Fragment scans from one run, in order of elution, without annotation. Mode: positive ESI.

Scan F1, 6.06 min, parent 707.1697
155.014 36
184.075 76
223.064 53
225.063 27
226.043 31
261.146 30
282.049 32
285.029 39
286.815 27
300.067 41
342.209 33
371.099 47
373.087 31
374.098 34
431.084 49
447.114 47
549.311 30
575.532 31
644.056 34
683.978 28
705.382 42
707.167 999

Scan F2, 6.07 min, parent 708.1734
208.039 138
238.841 132
247.179 188
370.767 149
374.096 188
395.338 265
423.761 143
431.083 143
445.208 188
463.312 182
508.476 143
529.225 165
542.640 155
565.399 188
566.429 215
569.303 276
663.456 226
675.342 143
692.378 177
705.267 155
706.618 188
708.171 999

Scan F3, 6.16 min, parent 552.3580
153.132 74
162.888 39
175.114 46
197.032 55
216.760 43
260.825 42
338.223 43
376.068 46
390.384 38
405.351 48
447.735 60
489.470 69
514.746 55
535.529 56
536.448 50
538.435 42
547.336 39
550.348 42
550.433 49
550.520 45
550.626 999
550.756 66

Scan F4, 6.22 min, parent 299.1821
90.976 103
101.059 103
162.907 71
166.128 87
280.260 71
282.279 49
299.182 999

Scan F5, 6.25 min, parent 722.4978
108.053 34
164.000 34
277.008 36
303.133 36
363.164 31
384.995 38
419.767 31
440.349 39
495.276 59
504.665 36
513.160 31
604.945 33
607.397 48
608.398 58
615.166 35
628.703 41
663.452 162
664.458 41
685.435 999
686.436 220
686.793 33
719.565 39

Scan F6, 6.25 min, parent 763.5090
101.069 410
158.981 82
166.903 82
184.072 999
284.814 121
343.773 100
363.981 103
455.066 131
457.138 91
522.375 115
546.647 131
549.359 143
565.007 91
573.358 85
590.233 118
599.466 161
625.414 112
718.531 85
720.373 103
760.531 85
761.151 103
761.572 131

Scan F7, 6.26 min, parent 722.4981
226.950 32
495.268 33
551.327 38
607.387 102
608.389 32
663.460 98
664.463 68
685.433 999
686.439 298

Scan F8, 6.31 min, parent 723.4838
495.266 48
496.274 39
551.326 34
663.454 130
664.463 37
685.436 999
686.438 325
687.447 44

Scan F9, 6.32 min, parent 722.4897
551.322 38
607.390 70
663.455 149
664.450 107
685.439 999
686.442 341

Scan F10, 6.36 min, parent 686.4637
190.900 781
192.909 890
224.274 491
237.096 690
286.992 491
350.157 726
353.808 527
358.743 654
381.301 636
400.729 999
441.188 527
441.803 508
474.719 545
515.289 581
518.714 618
519.656 545
554.455 581
566.571 545
648.784 618
652.406 908
675.516 508
683.421 508

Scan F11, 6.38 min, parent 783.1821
124.087 105
184.074 999
190.903 60
198.967 57
242.851 51
282.976 51
299.079 81
357.072 46
431.086 83
442.744 51
444.701 57
445.844 51
459.399 58
461.706 69
561.032 48
607.395 95
615.112 52
700.675 54
743.333 57
747.345 51
781.187 585
783.183 400

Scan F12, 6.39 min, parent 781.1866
126.911 30
184.073 405
208.887 37
224.068 36
225.058 26
242.848 43
321.216 25
341.020 32
342.020 40
343.013 29
355.076 26
356.069 121
357.066 45
371.104 89
372.098 56
373.098 85
374.098 27
387.768 28
446.120 53
447.109 54
760.304 31
781.185 999

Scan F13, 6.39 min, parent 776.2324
107.968 155
148.997 141
184.073 256
207.031 219
223.060 420
226.948 135
281.050 464
285.006 128
299.079 151
355.069 912
356.067 373
357.069 195
359.034 131
370.802 168
371.097 999
372.100 323
373.101 340
400.711 128
429.081 515
445.113 471
446.102 175
605.495 168

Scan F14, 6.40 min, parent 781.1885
184.075 600
185.079 50
255.986 42
276.882 47
298.088 50
300.061 65
341.016 52
355.069 52
357.071 89
371.103 85
372.114 49
373.109 84
374.096 81
400.729 45
436.748 41
447.120 43
457.821 40
479.746 40
610.990 40
617.471 40
779.655 47
781.186 999

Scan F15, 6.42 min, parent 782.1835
122.102 80
184.074 999
185.075 151
208.916 67
228.025 63
239.087 65
294.941 63
298.084 75
298.855 63
300.064 61
301.060 58
323.127 60
330.839 84
340.780 63
343.861 67
361.025 65
373.110 89
382.293 67
611.307 75
667.989 76
728.939 60
782.194 710

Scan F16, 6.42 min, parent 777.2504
184.072 410
225.041 248
269.914 285
281.045 348
284.815 273
285.012 298
301.054 372
355.068 999
356.067 410
357.071 298
371.097 993
372.105 502
373.108 254
374.098 341
445.109 484
446.127 341
447.104 267
520.131 329
617.424 248
619.430 348
774.535 248
775.536 366

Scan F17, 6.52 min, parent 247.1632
80.947 146
124.086 999
125.089 76
148.091 37
165.112 36
206.143 117

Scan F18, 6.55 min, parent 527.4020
80.948 207
90.975 94
133.982 77
182.873 61
186.993 69
188.906 69
190.904 999
191.903 97
200.960 77
208.913 61
235.094 75
245.855 63
360.847 72
362.050 105
381.910 77
387.106 86
390.902 72
412.152 63
457.774 88
479.939 75
524.474 86
525.255 72

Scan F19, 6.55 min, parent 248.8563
80.938 50
90.975 35
124.087 999
124.131 55
125.091 224
143.066 61
149.094 31
206.139 113
247.166 153
247.205 64

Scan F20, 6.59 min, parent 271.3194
82.945 971
133.989 742
186.218 571
188.106 828
255.251 828
271.322 999

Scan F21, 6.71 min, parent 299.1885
164.089 470
180.173 186
184.898 999
235.912 353
252.882 343
253.177 402
254.183 333
282.278 225
297.182 264
297.236 313

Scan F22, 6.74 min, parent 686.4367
165.090 73
214.160 121
216.923 80
248.950 70
266.855 70
310.764 80
336.822 94
342.767 65
357.195 70
450.998 68
460.068 68
519.389 65
526.674 65
579.404 75
599.446 65
619.533 80
631.041 75
639.769 70
643.063 70
651.203 80
652.222 73
686.434 999

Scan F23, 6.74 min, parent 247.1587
74.979 89
90.972 59
120.078 61
124.086 999
125.100 102
126.109 41
148.089 124
150.125 63
189.120 126
206.139 106
234.894 67

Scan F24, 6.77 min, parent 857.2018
175.038 158
190.901 113
198.866 177
243.038 188
277.190 113
298.035 124
357.057 124
366.840 109
374.091 150
449.118 113
454.846 169
457.781 128
563.410 165
564.780 150
685.425 113
686.334 154
737.078 135
820.184 116
826.335 180
854.622 147
855.206 984
857.208 999

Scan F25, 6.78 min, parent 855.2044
223.066 128
283.047 100
285.999 86
299.060 98
341.230 79
355.070 218
356.078 141
357.069 127
361.040 90
371.110 67
430.088 79
432.096 206
441.709 65
447.121 137
460.676 97
505.114 67
572.795 79
615.733 91
846.103 65
852.243 88
853.262 67
855.205 999

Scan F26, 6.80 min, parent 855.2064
180.982 96
223.064 86
224.098 57
226.946 49
282.051 89
284.814 49
286.009 50
299.084 57
355.068 113
356.079 104
357.066 111
358.058 55
371.104 186
372.108 174
373.103 181
374.105 69
429.083 55
447.117 195
595.886 50
631.009 49
853.625 69
855.201 999

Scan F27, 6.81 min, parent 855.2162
80.944 599
93.067 779
190.927 579
223.061 799
284.812 659
300.077 919
349.278 719
358.079 599
371.098 659
373.114 739
400.728 719
429.090 919
430.089 779
462.781 999
516.978 619
519.425 639
522.391 639
523.888 739
541.701 679
583.293 919
618.929 639
852.231 599

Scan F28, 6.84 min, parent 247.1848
80.947 108
124.087 999
125.088 74
148.086 115
165.116 70
190.118 32
206.151 34

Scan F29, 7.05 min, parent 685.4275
80.949 288
184.889 278
190.902 999
208.880 412
216.102 360
237.102 257
244.840 360
270.865 340
275.880 433
283.047 330
284.823 257
310.708 608
314.765 278
319.221 360
343.224 278
365.908 278
408.323 360
473.041 319
519.415 288
537.096 319
546.963 309
682.532 299

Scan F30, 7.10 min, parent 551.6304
80.948 116
90.977 66
152.997 99
158.968 125
161.019 59
190.901 77
196.866 64
216.924 274
285.886 59
298.350 83
311.017 88
312.930 68
329.245 66
381.314 99
383.845 66
391.962 74
409.381 59
432.824 83
468.968 72
477.281 59
548.980 88
551.634 999

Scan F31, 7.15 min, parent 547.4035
80.948 534
156.961 431
158.964 637
182.088 534
184.891 500
208.892 568
213.013 706
213.914 534
214.888 517
216.927 827
218.895 637
252.967 500
258.955 568
284.814 431
289.873 568
305.137 896
314.988 517
420.882 482
483.856 517
487.100 551
545.357 551
545.405 999

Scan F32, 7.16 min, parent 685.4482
184.880 492
216.926 614
226.947 999
256.804 415
282.795 446
286.007 461
328.998 599
344.858 492
348.773 461
352.804 430
355.041 446
359.032 538
359.848 430
366.867 461
484.706 415
523.040 614
535.253 522
561.753 446
564.970 522
572.397 738
614.706 461
682.245 461

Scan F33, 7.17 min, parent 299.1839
80.947 139
90.979 60
184.890 47
188.989 71
252.051 97
253.176 45
276.238 63
278.987 42
299.183 999

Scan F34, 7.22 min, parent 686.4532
132.984 370
172.008 471
175.040 326
183.957 359
196.862 314
210.008 404
216.973 326
226.958 999
317.808 303
340.775 303
354.850 370
392.915 415
393.860 426
478.868 483
521.747 303
522.803 314
607.989 314
634.908 370
642.988 460
678.102 303
683.352 314
684.427 573

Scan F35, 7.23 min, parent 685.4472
180.955 413
207.020 666
217.928 733
254.835 386
256.799 439
267.111 399
277.146 386
284.988 679
300.901 439
334.972 426
343.214 373
354.749 413
381.922 453
390.972 479
431.878 466
457.364 479
482.923 373
518.850 479
587.488 426
652.091 386
683.436 999
683.528 573

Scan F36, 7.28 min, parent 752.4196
80.946 157
148.937 124
209.115 87
221.070 87
311.085 85
315.060 104
415.878 142
416.947 97
439.206 134
520.168 85
655.344 112
692.013 89
693.254 102
693.335 89
696.349 124
696.420 134
709.379 999
710.379 492
711.380 502
712.380 271
713.369 137
750.621 107

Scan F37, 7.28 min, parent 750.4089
216.917 156
240.989 93
245.006 116
256.816 127
333.846 93
352.894 110
354.155 110
399.950 96
410.764 116
414.700 99
420.880 93
444.976 127
461.156 110
577.351 102
586.922 110
650.012 122
678.893 108
693.343 141
709.386 951
710.381 546
711.376 999
712.384 549

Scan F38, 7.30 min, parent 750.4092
90.975 50
196.870 64
206.889 39
216.922 102
249.166 48
265.044 43
266.996 39
286.085 42
318.913 40
353.274 43
496.031 44
506.945 40
586.007 43
693.358 52
694.346 102
700.435 42
706.612 44
707.013 43
709.380 999
710.383 460
711.378 359
712.311 46

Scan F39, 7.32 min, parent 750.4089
80.947 64
170.962 58
219.095 110
288.919 62
315.056 74
320.044 62
357.104 58
466.693 61
471.157 94
497.400 65
573.243 61
631.417 56
693.346 277
694.339 62
695.346 67
709.200 58
709.383 999
710.007 59
710.386 327
711.387 755
712.389 253
750.419 64

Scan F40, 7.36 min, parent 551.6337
80.945 76
90.977 133
107.968 103
184.893 106
208.923 129
216.927 327
226.954 144
233.113 152
248.882 106
254.825 84
296.330 198
298.349 463
353.888 106
372.897 87
376.851 122
385.076 125
412.847 80
417.779 106
437.211 99
508.936 87
511.312 80
551.638 999

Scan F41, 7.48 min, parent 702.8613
158.963 246
163.036 54
212.986 65
226.954 999
227.882 74
227.953 54
295.863 70
320.855 88
359.892 72
362.846 68
362.930 399
404.929 83
430.920 408
431.932 135
432.843 74
453.898 68
464.933 88
492.143 59
498.737 56
498.843 104
566.890 81
642.062 70

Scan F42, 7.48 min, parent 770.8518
158.966 454
165.130 117
200.955 111
218.914 120
226.876 84
226.953 999
235.100 105
242.941 99
262.913 129
359.894 108
362.925 493
430.918 370
442.863 96
472.889 132
473.915 114
498.899 265
566.847 81
566.899 229
567.824 81
634.854 96
635.912 102
766.660 84

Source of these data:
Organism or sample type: Homo sapiens
Acquired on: maXis
Preparation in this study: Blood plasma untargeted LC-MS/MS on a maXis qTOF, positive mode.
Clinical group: before antibiotics
Time: 240 min after dosing
Treatment: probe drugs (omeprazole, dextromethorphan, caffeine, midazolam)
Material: blood plasma
Method: LC-MS/MS positive mode maXis
Study: INN - Drug Metabolism Blood
Keywords: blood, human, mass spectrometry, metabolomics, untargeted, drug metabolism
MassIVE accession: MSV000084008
